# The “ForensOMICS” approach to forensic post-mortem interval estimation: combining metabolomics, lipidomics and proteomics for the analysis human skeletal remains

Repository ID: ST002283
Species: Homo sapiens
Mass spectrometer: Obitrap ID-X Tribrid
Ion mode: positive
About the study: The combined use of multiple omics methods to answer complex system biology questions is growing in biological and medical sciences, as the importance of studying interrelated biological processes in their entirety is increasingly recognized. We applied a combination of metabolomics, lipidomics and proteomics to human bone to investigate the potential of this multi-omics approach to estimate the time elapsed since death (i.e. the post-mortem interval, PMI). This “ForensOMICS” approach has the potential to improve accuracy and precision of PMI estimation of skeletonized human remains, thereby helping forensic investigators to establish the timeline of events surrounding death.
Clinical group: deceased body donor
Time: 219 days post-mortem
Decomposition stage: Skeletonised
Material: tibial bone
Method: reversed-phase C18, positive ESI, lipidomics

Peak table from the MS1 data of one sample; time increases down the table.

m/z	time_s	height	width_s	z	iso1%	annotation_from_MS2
920.6903	832	1.5e6	2	1	59
716.5542	832	1.3e6	2	-	-
876.6643	832	1.2e6	2	-	-
832.6386	832	1.2e6	2	1	39
878.6434	832	1.2e6	2	-	-
1096.7963	832	1.2e6	2	1	64
728.5908	832	1.2e6	2	1	59
852.7997	832	1.2e6	3	-	-
1140.8233	832	1.2e6	2	-	-
820.6016	832	1.2e6	2	1	34
576.4125	832	1.1e6	2	-	-
876.8031	837	5.4e6	4	1	53	C55H102O6 [M+NH4]+
902.8187	837	3.1e6	5	1	63	TG 54:3, C57H104O6 [M+NH4]+
874.7876	837	2.7e6	4	1	51
904.8323	837	2.1e6	4	1	63
725.5234	837	1.2e7	4	2	69
703.5099	837	1.1e7	4	2	81
644.4971	837	9.7e6	3	1	35
747.5363	837	8.9e6	4	2	89
615.4572	837	8.7e6	5	2	67
681.9987	837	8.7e6	4	2	43
769.5494	837	8.5e6	3	2	78
637.9724	837	7.7e6	4	1	15
593.4443	837	6.7e6	5	2	81
813.5756	837	6.4e6	3	2	102
571.4308	837	6.3e6	5	2	49
791.5620	837	6.1e6	4	2	114
689.4941	837	5.6e6	5	1	32
667.4816	837	5.2e6	5	2	74
711.5077	837	5.0e6	4	2	83
904.6959	837	5.0e6	3	1	44
755.5335	837	4.9e6	3	2	100
579.4283	837	4.8e6	4	1	16
663.4567	837	4.8e6	3	1	45
623.4549	837	4.8e6	5	2	70
948.7224	837	4.8e6	3	1	46
732.5499	837	4.8e6	3	1	34
601.4418	837	4.8e6	5	2	63
549.4180	837	4.5e6	4	2	56
860.6695	837	4.3e6	3	1	41
835.5881	837	4.3e6	3	2	85
857.6012	837	4.0e6	3	1	50
734.0226	837	3.9e6	4	2	49
394.3548	837	3.9e6	4	1	19
684.6526	837	3.7e6	3	1	31	C42H85NO5 [M+H]+
822.0746	837	3.1e6	3	-	-
800.0618	837	3.1e6	4	-	-
1052.7702	837	3.0e6	3	1	53
548.7298	837	2.9e6	2	-	-
1096.7969	837	2.7e6	3	1	71
496.3871	837	2.5e6	4	1	32
788.6122	837	2.5e6	3	1	31
727.6257	837	2.5e6	4	1	38
452.3605	837	2.4e6	3	1	20
672.4926	837	2.3e6	3	1	38
535.4024	837	2.3e6	5	2	72
716.5550	837	2.3e6	3	1	46
879.6140	837	2.3e6	4	2	79
505.3921	837	2.3e6	4	1	34
680.4824	837	2.2e6	4	-	-
820.6018	837	2.1e6	3	1	35
900.8024	837	2.1e6	4	1	60
557.9171	837	2.0e6	4	2	64
513.3891	837	2.0e6	4	-	-
850.7864	837	2.0e6	4	1	63
716.5183	837	2.0e6	3	1	43
848.7723	837	1.9e6	4	1	72
620.4399	837	1.7e6	4	1	30
483.8801	837	1.6e6	2	-	-
548.3955	837	1.6e6	3	-	-
363.3124	837	1.5e6	5	-	-
438.3448	837	1.5e6	3	-	-
640.5386	837	1.4e6	3	-	-
843.5855	837	1.4e6	4	2	106
822.5751	837	1.3e6	4	-	-
539.0515	837	1.3e6	4	-	-
945.6550	837	1.3e6	3	2	83
552.4852	837	1.3e6	2	-	-
804.5701	837	1.3e6	4	1	35
491.3762	837	1.3e6	4	-	-
421.3549	837	1.3e6	4	-	-
592.4221	837	1.3e6	4	3	76
749.5418	837	1.3e6	4	-	-
607.4318	837	1.3e6	4	-	-
699.5980	837	1.2e6	4	-	-
656.5335	837	1.1e6	3	-	-
824.7696	837	1.1e6	2	-	-
898.7877	837	1.1e6	3	-	-
966.6982	837	1.1e6	5	-	-
526.4338	838	2.2e7	3	1	29	C27H60NO8+
570.4599	838	2.2e7	3	1	33
614.4862	838	1.9e7	3	1	35
482.4077	838	1.7e7	3	1	28
658.5131	838	1.6e7	3	1	34
556.4443	838	1.4e7	3	1	31
512.4182	838	1.3e7	3	1	28
702.5392	838	1.3e7	3	1	35
600.4709	838	1.2e7	3	1	32
468.3920	838	1.0e7	4	1	27
438.3812	838	9.9e6	4	1	26
746.5658	838	9.1e6	3	1	36
688.5235	838	7.5e6	3	1	34
790.5917	838	6.2e6	3	1	34
424.3658	838	5.7e6	4	1	23
540.4496	838	5.2e6	3	1	32
584.4757	838	4.9e6	3	1	35
1080.8020	838	4.7e6	3	1	58
1036.7753	838	4.6e6	3	1	62
1124.8288	838	4.5e6	3	1	64
992.7492	838	4.5e6	3	1	69
496.4235	838	4.5e6	4	1	32
834.6178	838	4.3e6	3	1	37
1168.8551	838	4.1e6	3	1	68
628.5020	838	4.1e6	3	1	36
776.5759	838	3.5e6	3	1	39
816.6435	838	3.3e6	3	1	55
527.4046	838	3.2e6	4	2	66
377.3284	838	3.2e6	5	1	27
672.5288	838	3.2e6	3	1	38
452.3971	838	2.9e6	5	1	25
964.7184	838	2.8e6	3	1	53
584.4395	838	2.8e6	3	1	33
628.4661	838	2.8e6	3	1	33
540.4129	838	2.7e6	4	1	31
878.6447	838	2.7e6	3	-	-
1008.7441	838	2.7e6	3	1	57
772.6174	838	2.7e6	3	1	40
920.6906	838	2.5e6	3	1	55
1140.8229	838	2.3e6	3	1	61
876.6646	838	2.2e6	3	1	51
832.6387	838	2.2e6	3	1	50
728.5914	838	2.2e6	3	1	62
1184.8497	838	2.1e6	3	1	64
684.5654	838	1.8e6	3	1	40
744.5877	838	1.6e6	3	1	50
760.5815	838	1.5e6	3	1	39
922.6710	838	1.5e6	3	1	58
576.4138	838	1.5e6	4	1	35
760.5444	838	1.5e6	3	1	43
864.6285	838	1.4e6	3	-	-
532.3876	838	1.4e6	3	-	-
700.5604	838	1.2e6	3	-	-
554.4293	838	1.2e6	3	-	-
483.3779	838	1.1e6	4	1	33
598.4550	838	1.1e6	3	-	-
645.4683	839	5.3e6	5	2	94
901.6280	839	1.6e6	5	2	105
510.4028	839	1.1e6	4	-	-
681.4965	839	1.1e7	5	-	-
659.4839	839	1.1e7	4	2	77
637.4708	839	1.0e7	5	1	30
647.4612	839	9.5e6	4	1	46
689.9962	839	5.1e6	4	1	16
733.5209	839	4.9e6	5	-	-
748.5394	839	3.5e6	5	2	49
557.4152	839	3.4e6	4	-	-
777.5465	839	3.3e6	4	2	85
858.1035	839	3.2e6	4	1	15
548.5056	839	2.4e6	4	1	38
579.9302	839	2.4e6	5	-	-
799.5602	839	2.3e6	4	1	54
646.4714	839	2.0e6	5	-	-
594.4475	839	1.8e6	4	-	-
577.7456	839	1.8e6	4	3	53
821.5730	839	1.8e6	4	-	-
572.4347	839	1.8e6	5	-	-
380.3393	839	1.7e6	5	1	17
727.0277	839	1.7e6	4	-	-
443.3373	839	1.6e6	2	-	-
563.0709	839	1.4e6	5	3	112
505.8937	839	1.3e6	5	-	-
602.4450	839	1.3e6	4	-	-
771.0546	839	1.3e6	4	-	-
408.3706	839	1.3e6	5	1	21
648.6314	839	1.2e6	4	1	44
650.6472	839	1.1e6	3	1	54
487.3632	839	1.1e6	4	-	-
607.0967	839	1.1e6	4	-	-
388.2565	839	1.1e6	5	-	-
898.8966	851	2.9e6	8	1	66
924.9123	851	1.2e6	6	1	59
872.8810	854	2.0e6	6	1	48
876.8025	856	1.8e6	3	1	59	C55H102O6 [M+NH4]+
874.7873	856	1.6e6	2	1	55
902.8179	856	1.6e6	2	1	60	TG 54:3, C57H104O6 [M+NH4]+
900.8035	856	1.1e6	2	1	60
1080.8004	867	1.2e6	2	-	-
812.7302	877	1.5e7	5	1	61
926.9285	877	4.7e6	7	1	78
952.9444	877	1.6e6	7	1	70
900.9126	880	3.5e6	7	1	68
